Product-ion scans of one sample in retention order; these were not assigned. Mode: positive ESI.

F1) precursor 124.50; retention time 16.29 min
vs [above 50% of base peak]: 58.064 118.085
s [15-50%]: 59.049 59.071 65.038 72.080 73.065 121.028
m [4-15%]: 55.054 57.034 60.047 61.026 67.051 69.039 69.069 71.049 74.070 77.039 79.053 80.050 81.070 84.958 89.060 91.053 92.047 93.054 100.075 106.064 107.075 108.080 109.013 115.054 116.057 119.088 121.092 122.093

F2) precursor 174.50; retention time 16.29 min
vs [above 50% of base peak]: 135.044 149.024 158.154
s [15-50%]: 73.065 79.056 81.070 91.056 93.068 95.087 105.070 107.048 121.030 121.100 123.116 130.065 133.067 133.103 135.102 143.077 152.140 158.100 163.041 163.123 168.083 170.093
m [4-15%]: 59.049 65.039 69.071 77.038 107.084 112.895 118.090 149.116 156.086 159.096 167.072

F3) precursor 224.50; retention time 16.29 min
vs [above 50% of base peak]: 149.024 205.160
s [15-50%]: 77.039 91.055 93.069 133.102 159.065 165.055 175.144 177.053 177.127 195.135 206.158 207.166 214.089 214.254 217.109 219.176 220.183
m [4-15%]: 55.055 69.070 73.065 95.086 109.102 111.116 128.065 129.070 131.092 135.115 149.129 150.026 155.068 163.037 203.144 209.155 222.115

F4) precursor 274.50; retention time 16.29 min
vs [above 50% of base peak]: 149.024
s [15-50%]: 150.027
m [4-15%]: 205.087 256.300 270.280
w [below 4%]: 57.070 112.896 119.084 121.028 133.101 135.115 150.082 151.028 159.117 161.097 193.089 201.044 206.088 209.149 217.078 219.173 229.216 239.155 249.187 251.198 252.149 253.183 254.247 255.247 257.172 257.306 258.278 259.214 267.188 271.181 271.284

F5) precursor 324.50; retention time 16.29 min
vs [above 50% of base peak]: 277.891 279.888 312.324 314.341
s [15-50%]: 59.055 95.085 107.082 112.896 114.892 133.086 135.114 191.180 197.928 199.167 199.927 250.997 265.218 285.099 291.246 295.219 297.245 300.324 302.296 304.293 305.920 307.249 307.923 309.190 313.324 317.117 318.292 319.129 320.294
m [4-15%]: 219.210 302.149 315.345

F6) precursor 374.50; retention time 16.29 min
vs [above 50% of base peak]: 257.073
s [15-50%]: 149.023 193.103 201.046 258.079 267.002 353.207 355.065 359.159 371.103
m [4-15%]: 112.895 115.054 129.056 135.115 157.102 167.036 191.182 199.925 203.064 219.061 234.188 268.990 277.899 279.161 281.054 333.957 337.206 352.241 356.069 357.067 358.286 360.159 363.210 365.160 365.283 370.145

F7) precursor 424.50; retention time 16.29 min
vs [above 50% of base peak]: 415.125
s [15-50%]: 112.895 149.022 273.068 373.164 377.166 408.273 409.192 421.237
m [4-15%]: 59.060 114.892 171.138 185.117 191.087 255.061 257.073 274.072 281.059 295.103 297.236 336.695 341.011 355.145 378.166 383.321 405.250 409.281 409.374 410.316 413.240 416.132 417.123 417.284 418.133 420.318 420.384

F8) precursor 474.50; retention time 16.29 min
vs [above 50% of base peak]: 341.020 429.089 445.123
s [15-50%]: 127.075 147.068 207.034 221.086 342.016 343.017 430.094 431.091 446.122 447.121 459.174 465.135
m [4-15%]: 73.047 112.896 114.896 260.764 262.761 281.056 295.100 336.687 340.686 344.011 359.034 369.124 427.169 448.122 451.194 453.193 462.133 463.156 463.227 465.110 470.311

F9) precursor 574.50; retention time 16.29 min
vs [above 50% of base peak]: 521.256 552.388 556.393 559.203 560.202 569.302 570.320 572.337
s [15-50%]: 112.895 114.891 147.076 199.167 221.087 260.757 262.755 264.746 301.136 317.121 334.693 441.105 523.240 550.316 551.211 551.259 551.305 551.396 554.309 556.332 557.098 561.527 563.292 563.376 564.344 571.291

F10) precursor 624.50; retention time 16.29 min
vs [above 50% of base peak]: 610.180 611.177
s [15-50%]: 355.070 356.067 612.178
m [4-15%]: 207.032 221.084 223.075 266.996 281.047 336.688 357.066 371.094 415.034 486.553 599.411 603.336 604.382 607.403 608.422 609.303 611.367 613.175 614.175 614.318 614.444 616.366 616.419 617.419 618.369 619.377 621.369 622.222
w [below 4%]: 334.688 571.339 614.498

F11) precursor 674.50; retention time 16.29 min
vs [above 50% of base peak]: 221.085 341.020 429.093 430.091 660.461 663.425
s [15-50%]: 112.897 264.759 281.052 334.691 338.699 342.021 355.076 356.064 357.068 369.130 431.088 432.090 468.571 486.550 643.415 651.370 652.421 653.427 656.360 657.309 661.432 662.380 671.337 672.516 674.498
m [4-15%]: 658.464 663.507 667.386

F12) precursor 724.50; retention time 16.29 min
vs [above 50% of base peak]: 704.487 705.339 706.399
s [15-50%]: 262.759 320.716 334.691 336.692 338.692 636.442 687.472 701.387 702.535 702.587 705.474 706.133 707.405 707.540 708.339 709.415 709.439 710.383 712.410 714.466 716.431 717.512 718.370 718.483 719.503 720.435 722.449

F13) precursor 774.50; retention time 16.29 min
vs [above 50% of base peak]: 754.420 758.228 759.219 761.221
s [15-50%]: 112.896 281.052 356.074 503.110 636.436 750.569 751.645 755.422 760.197 760.250 760.530 762.201 762.554 763.573 764.297 765.401 769.441 770.445 772.452
m [4-15%]: 114.893 260.757 336.694 338.693 486.553 504.110 542.538 618.434 756.367 760.632 761.430 761.497

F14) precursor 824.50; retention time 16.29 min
vs [above 50% of base peak]: 801.407 813.469 817.333 819.367 819.433 821.352
s [15-50%]: 112.893 281.054 334.690 355.076 466.568 470.576 497.701 558.503 605.703 627.595 694.356 724.444 734.361 794.585 802.285 804.354 804.478 806.586 807.360 808.395 808.604 809.524 810.444 815.332 816.211 816.429 817.753 820.211 820.561

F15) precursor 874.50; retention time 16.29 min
vs [above 50% of base peak]: 423.259 486.555 618.435 620.435 647.551 680.401 857.345 867.488
s [15-50%]: 488.551 544.509 546.513 558.477 560.474 602.471 645.539 664.493 666.479 671.462 678.397 698.557 724.440 728.412 740.320 749.579 758.522 762.565 781.447 856.525 857.471 858.506 859.380 861.570 863.400 863.711 864.446 864.549

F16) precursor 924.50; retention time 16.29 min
vs [above 50% of base peak]: 922.020
s [15-50%]: 336.688 429.084 636.420 638.424 692.403 694.400 698.390 706.349 710.367 712.348 750.322 766.321 768.302 772.279 782.270 784.276 790.283 801.327 818.344 837.278 838.276 853.359 855.414 884.211 901.509 904.639 905.447 906.285 906.423 907.255 908.400 912.485 915.448 918.351 921.403

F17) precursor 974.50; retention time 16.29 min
vs [above 50% of base peak]: 112.897 634.425 636.445 692.365 696.376 708.361 710.360 770.325 840.245 844.231 846.252 848.238 856.231 858.239 862.226 916.193 918.187 922.190 924.169 932.155 936.146 951.491 952.182 958.505 972.218
s [15-50%]: 470.565 542.534 560.498 622.448 690.400 712.365 826.249 928.167 965.558 970.138 971.291

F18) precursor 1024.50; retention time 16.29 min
vs [above 50% of base peak]: 710.375 940.194 1006.094 1008.094
s [15-50%]: 112.894 338.691 486.573 696.372 706.368 708.361 784.315 790.312 796.330 856.212 860.203 1001.580 1002.084 1002.136 1004.076 1004.492 1006.507 1008.426 1010.015 1010.073 1010.315 1010.551 1012.103 1012.582 1014.079 1015.377 1017.177 1018.578 1019.588
m [4-15%]: 934.139 950.222 1000.964

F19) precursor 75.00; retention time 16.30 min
vs [above 50% of base peak]: 59.050
s [15-50%]: 69.045
m [4-15%]: 52.030 53.001 53.038 55.052 56.049 58.063 58.999 60.046 60.082 61.028 70.065 72.044 72.079
w [below 4%]: 51.022 58.880 65.039 68.052 73.065

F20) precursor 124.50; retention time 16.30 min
vs [above 50% of base peak]: 58.066 118.088
s [15-50%]: 59.050 59.074 65.039 72.082 73.066 121.032
m [4-15%]: 51.026 55.055 66.044 67.051 69.069 77.039 79.054 80.049 81.070 83.048 85.067 91.054 92.053 93.034 93.062 94.054 100.078 106.069 107.077 108.084 109.010 109.097 118.058 119.090 120.081 121.088 122.064 122.096

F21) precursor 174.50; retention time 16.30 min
vs [above 50% of base peak]: 135.046 149.025 158.155
s [15-50%]: 55.054 59.050 65.040 69.071 73.065 77.041 79.056 81.073 91.054 93.067 105.069 106.069 107.048 107.086 117.058 120.084 123.118 130.065 133.065 135.104 143.080 151.098 152.144 159.158 163.040 170.100 171.146 172.114
m [4-15%]: 95.086 109.066 115.056 121.030 159.104

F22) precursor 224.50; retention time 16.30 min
vs [above 50% of base peak]: 149.024 205.160
s [15-50%]: 73.066 77.039 79.055 91.056 93.070 95.085 121.029 129.070 133.102 135.120 145.102 159.067 161.097 165.056 177.060 207.173 209.156 214.254 217.110 219.174 220.184 221.185 222.121
m [4-15%]: 55.055 69.070 121.067 121.100 141.063 147.082 173.086 175.150 177.130 203.067 206.163

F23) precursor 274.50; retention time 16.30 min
vs [above 50% of base peak]: 149.023
m [4-15%]: 150.025 205.085 256.299
w [below 4%]: 57.069 95.087 112.894 114.892 117.068 119.085 121.026 133.100 151.029 159.117 161.097 161.134 175.110 187.073 201.046 203.098 235.167 239.153 251.198 253.144 255.186 257.304 258.280 259.165 259.199 261.128 266.167 270.277 271.192 271.285

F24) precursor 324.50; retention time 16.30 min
vs [above 50% of base peak]: 197.929 277.895 279.890 312.325 317.115 320.296
s [15-50%]: 59.048 98.983 111.116 112.895 114.892 119.086 133.092 135.117 149.021 173.150 177.115 191.179 199.163 199.924 212.239 261.881 281.890 285.212 295.233 300.323 302.225 302.291 307.170 307.252 309.185 309.233 310.259 313.326 314.344 318.300

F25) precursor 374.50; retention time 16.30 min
vs [above 50% of base peak]: 149.025 257.076
s [15-50%]: 267.001 353.211 355.069 356.074 359.158 365.284 371.103
m [4-15%]: 73.047 112.894 114.894 129.056 133.066 135.118 147.069 151.099 153.128 157.103 167.034 191.181 193.099 199.925 201.048 203.064 219.058 220.118 234.185 258.079 313.269 354.214 357.077 365.159 366.283 371.319 372.110

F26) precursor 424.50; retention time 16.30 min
vs [above 50% of base peak]: 149.024 273.069 415.124
s [15-50%]: 112.897 114.892 185.119 195.123 255.061 257.074 260.763 262.763 343.020 373.155 377.170 391.292 399.349 402.277 405.230 409.321 411.328 415.276 416.126 417.127 419.323 420.330
m [4-15%]: 135.118 191.089 244.794 295.117 316.257 325.158 400.342 402.199 408.245 410.322 421.165

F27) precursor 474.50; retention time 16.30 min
vs [above 50% of base peak]: 341.021 429.094 445.122
s [15-50%]: 112.897 127.076 147.068 221.086 336.690 342.020 343.015 427.171 430.094 431.090 446.118 447.117 453.213 457.266 460.166 462.156 465.128 467.401 471.298
m [4-15%]: 114.894 207.031 262.758 281.053 355.077 369.119 419.194 452.210 455.233 458.195 461.190 464.142 466.351 468.266

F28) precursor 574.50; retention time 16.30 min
vs [above 50% of base peak]: 559.204
s [15-50%]: 112.895 133.086 199.168 221.086 262.758 336.690 357.195 371.093 403.139 441.112 521.243 550.359 551.218 552.214 552.394 553.228 553.275 554.281 555.370 556.364 557.289 559.348 560.195 561.211 561.308 562.375 563.346 566.339 567.450 569.293 570.228 571.265 572.407
m [4-15%]: 260.758

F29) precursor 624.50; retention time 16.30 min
vs [above 50% of base peak]: 355.070 610.184 611.185 612.182
s [15-50%]: 221.084 281.049 356.068 613.184 613.321 616.422
m [4-15%]: 133.084 223.082 262.761 267.000 336.691 338.691 357.064 400.986 415.040 468.571 597.261 599.265 599.395 600.394 601.329 601.415 607.366 609.258 609.412 610.323 612.268 614.182 615.314 619.399 620.446 621.372

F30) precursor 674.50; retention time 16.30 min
vs [above 50% of base peak]: 355.073 429.089 660.457
s [15-50%]: 177.110 199.170 262.761 281.054 336.690 341.019 430.096 431.093 472.566 643.438 647.356 652.306 652.380 652.431 653.390 654.371 655.325 657.475 659.373 660.218 661.254 661.395 661.478 662.342 663.404 664.390 665.332 666.385 667.243 669.189 669.370 671.264 674.506

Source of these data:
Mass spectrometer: TripleTOF 5600+
Method: SWATH positive mode
Run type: blank
Dataset: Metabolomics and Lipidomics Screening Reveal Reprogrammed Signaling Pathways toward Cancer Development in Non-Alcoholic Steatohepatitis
